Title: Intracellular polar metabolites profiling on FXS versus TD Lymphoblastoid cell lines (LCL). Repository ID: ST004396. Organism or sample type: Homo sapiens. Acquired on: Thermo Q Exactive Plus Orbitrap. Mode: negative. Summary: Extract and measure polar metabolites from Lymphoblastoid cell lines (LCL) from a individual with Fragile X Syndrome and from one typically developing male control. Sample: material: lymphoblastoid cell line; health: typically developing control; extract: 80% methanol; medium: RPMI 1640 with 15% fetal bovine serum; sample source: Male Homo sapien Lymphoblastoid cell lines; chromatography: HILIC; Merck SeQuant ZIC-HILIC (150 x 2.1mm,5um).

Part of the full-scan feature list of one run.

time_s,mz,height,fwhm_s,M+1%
348,115.075,3.3e6,85,-
348,84.008,5.7e5,125,-
350,121.028,7.3e5,51,-
351,109.039,1.9e6,101,-
351,129.091,1.4e6,17,-
351,92.024,6.2e5,65,-
351,136.050,5.0e5,19,-
351,121.051,4.8e5,24,-
353,83.024,1.4e6,49,-
353,82.028,6.7e5,77,-
354,116.034,8.8e5,16,4
354,98.023,6.2e5,28,-
356,146.045,1.2e7,16,6
360,89.023,6.6e6,7,-
370,123.044,1.0e6,9,-
372,106.040,5.9e6,6,-
372,170.996,3.8e6,16,3
372,166.053,9.6e5,110,-
372,171.066,8.3e5,19,-
372,75.007,5.0e5,82,-
376,151.025,2.1e6,15,-
376,123.044,1.1e6,9,-
376,131.035,1.0e6,7,7
376,121.051,6.4e5,15,-
376,130.040,6.0e5,15,-
376,136.050,5.6e5,20,5
379,129.091,1.4e6,49,-
379,84.008,5.5e5,10,-
383,89.023,5.3e6,13,-
385,152.995,2.0e6,17,4
385,116.070,1.3e6,16,6
386,107.035,3.9e6,53,-
386,118.040,5.8e5,9,-
386,136.050,5.3e5,27,-
388,123.044,1.1e6,14,-
394,83.024,1.3e6,7,-
398,89.023,4.3e6,6,-
398,94.979,2.6e6,105,-
398,123.044,1.0e6,4,-
398,237.124,4.8e5,33,14
399,114.055,1.9e7,13,6
401,128.009,7.1e5,11,-
402,123.044,1.0e6,6,-
404,180.066,1.6e6,13,9
404,83.024,1.4e6,9,3
404,151.060,7.3e5,13,-
408,89.023,4.4e6,16,-
411,106.040,6.6e6,10,-
411,121.028,7.3e5,26,-
411,135.029,6.9e5,6,-
414,170.996,1.1e7,19,3
414,91.029,6.8e5,6,-
415,123.044,1.1e6,43,-
425,367.105,5.9e5,10,14
428,135.029,1.4e7,22,5
428,287.052,1.5e6,16,11
428,323.079,8.2e5,14,12
432,96.968,9.3e5,6,-
434,195.810,8.2e5,13,-
434,199.804,5.7e5,12,-
435,89.023,4.2e6,7,-
435,107.035,3.5e6,23,-
435,83.024,1.6e6,12,-
435,169.833,1.0e6,13,-
435,197.807,1.0e6,13,-
435,91.029,8.7e5,10,-
435,148.051,8.3e5,42,-
435,92.024,7.5e5,25,-
435,121.051,7.0e5,22,-
435,136.050,6.7e5,36,-
435,82.028,5.9e5,32,-
435,118.040,5.8e5,23,-
435,150.066,4.9e5,32,-
437,215.032,4.7e6,13,7
437,167.836,8.3e5,12,-
437,134.894,5.4e5,7,-
437,171.831,5.0e5,14,-
440,167.020,6.8e6,7,5
440,89.023,5.7e6,10,-
440,109.039,1.1e6,6,-
440,132.867,1.0e6,13,-
440,378.098,8.7e5,7,15
440,170.832,6.7e5,10,-
440,165.836,4.7e5,16,-
441,162.842,1.4e6,16,-
441,132.885,5.7e5,4,-
442,164.839,1.2e6,16,-
442,208.934,1.1e6,13,-
442,211.001,5.3e5,12,-
442,78.917,4.9e5,9,-
442,220.048,4.9e5,12,18
443,245.043,1.3e6,9,7
444,181.071,3.6e6,13,6
444,157.036,2.3e6,10,4
444,285.046,2.2e6,10,5
444,284.049,5.9e5,10,-
444,80.915,5.8e5,17,-
444,129.892,4.7e5,6,-
445,217.048,2.1e7,13,7
445,109.039,1.1e6,9,-
445,132.867,1.0e6,20,-
445,129.091,9.0e5,12,-
445,207.068,6.0e5,13,-
445,286.912,5.8e5,13,-
447,131.889,5.7e5,9,-
447,80.964,5.1e5,12,-
451,94.924,1.6e6,23,-
453,165.040,1.5e6,10,6
453,246.057,6.2e5,24,10
454,107.035,1.1e6,6,-
454,112.984,5.9e5,7,-
455,96.968,3.3e7,19,-
456,290.088,5.3e5,10,15
457,98.965,1.1e7,16,-
460,89.023,1.3e7,13,3
460,112.984,8.4e5,6,-
460,87.007,6.8e5,6,-
460,131.035,6.2e5,12,-
460,75.007,6.0e5,10,-
460,134.035,5.8e5,12,-
461,83.024,1.5e6,10,-
461,122.035,7.2e5,10,-
461,163.062,6.7e5,10,-
461,136.050,6.5e5,10,-
461,175.062,5.0e5,10,-
463,89.023,1.1e7,6,4
464,96.968,3.2e7,9,1
464,128.891,5.1e6,25,12
464,132.885,2.4e6,25,-
464,92.927,2.4e6,25,-
464,118.050,1.2e6,4,13
466,208.934,1.8e6,6,-
466,308.099,1.7e6,7,15
466,164.839,1.7e6,6,-
466,84.008,8.0e5,85,-
466,210.931,7.5e5,6,-
466,75.007,7.3e5,6,-
466,286.912,6.6e5,4,-
466,88.039,6.0e5,6,-
466,134.894,5.9e5,25,-
466,232.925,5.5e5,4,-
466,165.836,4.9e5,7,-
466,377.086,7.0e5,7,14
466,275.054,5.6e5,20,8
466,319.007,5.4e5,4,16
466,283.030,4.6e5,4,5
467,215.032,4.1e7,7,7
467,195.050,2.6e6,13,6
467,93.033,8.8e5,7,-
467,160.841,5.6e5,9,-
467,163.839,5.1e5,9,-
467,114.055,5.1e5,7,-
467,162.838,4.7e5,10,-
468,132.056,1.7e6,6,-
468,145.051,1.2e6,6,-
468,134.864,8.8e5,26,-
468,169.833,8.2e5,9,-
468,167.836,7.3e5,9,-
468,131.035,6.0e5,9,-
468,91.029,5.8e5,6,-
468,122.035,5.7e5,6,-
468,133.051,5.7e5,6,-
468,171.831,4.8e5,7,-
470,129.091,1.0e6,9,-
471,122.024,2.2e7,88,7
471,89.023,9.4e6,9,-
471,197.807,1.1e6,19,-
471,195.810,7.8e5,20,-
471,114.055,6.1e5,7,-
471,199.804,4.7e5,20,-
473,115.075,2.5e6,14,-
473,128.034,1.9e6,31,-
474,130.050,3.2e6,10,6
474,75.007,6.8e5,13,-
474,154.061,5.7e5,26,8
474,130.061,4.9e5,19,-
476,139.983,2.7e6,14,2
476,88.039,2.3e6,7,-
476,145.051,1.2e6,17,-
476,132.867,9.2e5,10,-
476,171.006,7.2e5,11,-
476,367.105,5.7e5,17,15
476,122.035,4.8e5,6,-
476,318.096,5.1e5,10,9
480,129.091,1.2e6,16,-
481,106.040,4.9e6,14,-
481,93.033,1.1e6,4,-
481,83.024,8.9e5,14,-
483,346.056,2.4e6,11,10
483,94.979,2.2e6,33,-
483,121.028,1.8e6,10,-
483,115.002,6.6e5,7,-
484,168.042,5.7e5,11,-
484,131.034,4.8e5,7,-
487,75.007,5.9e5,48,-
487,79.956,5.8e5,6,-
488,195.050,1.8e6,21,7
490,145.061,4.0e7,7,-
490,165.018,1.0e7,9,9
490,128.034,5.5e6,7,-
490,108.011,8.6e5,7,-
490,540.055,2.1e6,11,18
490,662.103,1.3e6,12,24
491,121.028,3.8e6,7,9
491,218.067,2.8e6,11,10
491,109.039,1.5e6,20,-
491,121.040,8.9e5,18,-
493,98.966,3.5e6,24,-
493,146.064,2.4e6,13,-
493,127.050,2.1e6,11,7
493,79.956,1.1e6,10,-
493,114.055,6.7e5,21,-
494,124.006,8.0e7,14,2
494,249.022,3.3e6,11,4
494,125.006,6.5e5,14,-
495,93.033,1.1e6,6,-
497,107.035,4.1e6,6,-
497,145.051,2.0e6,6,-
497,83.024,1.9e6,6,-
497,132.056,1.9e6,6,8
497,129.091,1.2e6,10,-
497,91.029,9.1e5,4,-
497,92.024,8.9e5,4,-
497,136.051,8.9e5,6,-
497,131.035,8.8e5,4,-
497,148.051,8.8e5,6,-
497,82.028,8.8e5,6,-
497,122.035,8.3e5,6,-
497,163.062,8.1e5,6,-
497,134.035,7.7e5,6,-
497,157.051,7.2e5,6,-
497,121.051,7.2e5,6,-
497,171.067,6.4e5,6,-
497,159.067,6.3e5,6,-
497,133.051,5.9e5,6,-
497,114.018,5.5e5,6,-
497,124.050,5.5e5,6,-
497,175.062,5.4e5,6,-
497,150.066,5.4e5,6,-
497,118.040,5.3e5,6,-
497,108.019,5.2e5,6,-
497,98.023,5.1e5,67,-
497,82.040,4.9e5,11,-
497,186.078,4.8e5,6,-
497,120.056,4.8e5,10,-
498,115.075,2.7e6,21,-
500,131.045,7.2e6,11,5
500,113.034,8.3e5,9,-
500,341.109,6.7e5,11,15
501,89.023,4.3e6,10,-
501,106.040,3.9e6,4,-
501,466.124,3.4e6,10,16
501,271.004,7.1e5,10,-
503,161.045,1.8e6,11,6
503,123.027,1.1e6,26,7
503,93.033,1.0e6,6,-
503,130.086,4.6e5,60,-
504,188.056,3.2e6,10,7
504,94.979,2.3e6,16,-
504,377.086,4.7e5,8,14
506,431.091,2.1e6,12,15
508,106.040,4.0e6,9,-
508,93.033,1.0e6,4,-
508,204.051,5.1e5,11,-
508,157.051,4.9e5,9,-
511,131.035,6.2e5,6,-
511,122.035,5.5e5,6,-
511,272.089,4.8e5,11,13
511,306.077,3.4e7,11,11
513,102.055,6.2e6,6,-
514,129.091,1.3e6,6,-
514,146.038,6.0e5,13,-
515,74.023,2.5e6,14,-
515,98.966,1.6e6,8,-
515,104.034,1.2e6,7,-
517,146.045,1.9e8,11,6
517,147.042,7.8e5,11,-
517,315.081,7.4e5,10,13
517,168.027,5.8e5,14,-
518,102.055,1.4e7,10,4
518,214.048,2.0e6,10,8
518,109.039,1.5e6,18,-
518,78.958,1.4e6,6,-
518,93.033,1.1e6,13,-
518,136.050,5.0e5,16,-
518,131.034,4.8e5,16,-
520,128.034,2.9e7,13,5
520,329.112,6.8e5,8,16
521,174.040,6.3e6,10,7
522,88.039,4.1e6,6,-
522,182.058,3.1e6,13,5
522,78.958,1.6e6,7,-
522,129.091,1.4e6,29,10
522,154.026,1.3e6,14,-
522,228.064,9.3e5,13,9
522,115.002,6.7e5,6,-
524,96.968,9.2e6,17,1
524,89.023,3.7e6,36,-
524,244.059,3.5e6,11,7
524,168.042,1.1e6,13,6
524,114.055,6.9e5,23,-
525,157.122,6.7e6,101,-
525,115.075,3.1e6,27,-
525,93.033,1.2e6,4,-
525,114.018,7.2e5,7,-
527,88.039,5.2e6,9,3
527,300.049,6.2e5,12,18
528,132.029,6.3e7,13,5
528,115.002,1.1e6,9,-
528,83.024,8.6e5,10,-
530,106.040,3.1e6,22,-
530,98.966,1.8e6,22,-
530,78.958,1.0e6,6,-
530,287.050,5.1e5,9,12
532,171.006,2.2e6,10,6
532,109.039,6.2e5,9,-
533,334.126,4.8e5,10,14
537,426.023,2.3e6,13,11
540,166.014,1.7e6,12,8
541,123.027,1.1e6,32,4
541,114.055,7.3e5,9,-
541,78.958,4.7e5,6,-
542,109.039,7.4e5,7,-
542,210.028,4.6e5,10,-
544,147.029,1.9e6,9,-
544,606.075,9.6e6,10,20
544,302.534,5.3e5,11,19
545,117.018,2.1e6,13,5
547,114.055,7.0e5,6,-
547,338.989,6.0e5,6,7
548,168.990,8.4e5,10,4
548,202.072,5.9e5,16,9
549,613.141,4.7e5,10,-
550,109.039,7.6e5,7,-
554,132.029,1.1e6,10,-
557,145.013,1.8e6,10,5
557,78.958,1.3e6,6,-
557,101.023,9.5e5,14,5
558,140.011,7.7e6,6,-
560,115.075,2.9e6,14,-
561,96.968,6.9e7,6,-
561,106.040,3.1e6,10,-
561,129.091,1.3e6,19,-
561,145.051,1.1e6,11,-
561,132.056,9.9e5,27,-
561,109.039,8.7e5,11,-
561,98.972,6.3e5,4,-
563,237.989,2.4e6,7,3
564,78.958,6.8e7,6,-
564,158.924,1.9e6,4,-
564,96.965,1.3e6,6,-
564,123.044,1.2e6,314,11
564,96.958,5.5e5,7,-
566,98.972,2.5e6,6,-
566,132.029,1.7e6,11,-
566,390.901,1.2e6,10,-
566,96.977,6.9e5,10,-
566,96.998,6.5e5,6,-
566,88.039,5.9e5,94,-
566,174.946,5.8e5,13,-
566,157.051,5.1e5,10,-
567,292.924,1.6e7,11,1
567,133.013,1.5e6,4,-
567,314.906,8.4e5,16,-
568,96.968,3.0e8,9,0
568,194.946,1.5e8,11,0
568,176.935,8.2e7,11,0
568,78.958,7.6e7,9,0
568,216.928,8.8e5,19,-
568,254.913,8.2e5,10,-
568,103.002,6.2e5,11,-
570,89.023,3.0e6,16,-
570,107.035,2.1e6,9,-
570,132.945,1.8e6,10,-
570,334.880,7.9e5,16,-
570,73.028,5.6e5,58,-
570,152.995,4.8e5,19,-
571,414.846,3.0e6,17,-
571,98.965,1.5e6,26,-
571,123.027,1.2e6,22,-
571,512.823,1.1e6,19,-
571,259.023,7.9e5,10,7
571,114.055,7.8e5,39,-
571,134.942,6.2e5,14,-
573,96.968,2.5e8,9,-
574,333.060,5.9e5,10,12
576,106.040,6.0e6,4,-
576,83.024,1.4e6,4,-
576,132.056,1.3e6,6,-
576,145.051,1.3e6,4,-
576,98.023,5.5e5,94,-
576,131.034,5.2e5,13,-
576,82.028,5.2e5,6,-
576,82.040,5.1e5,6,-
577,78.958,3.6e7,9,-
578,133.013,4.6e7,11,4
578,179.055,1.2e7,13,6
578,115.002,3.9e6,11,4
578,89.023,3.4e6,10,-
578,93.033,1.2e6,26,-
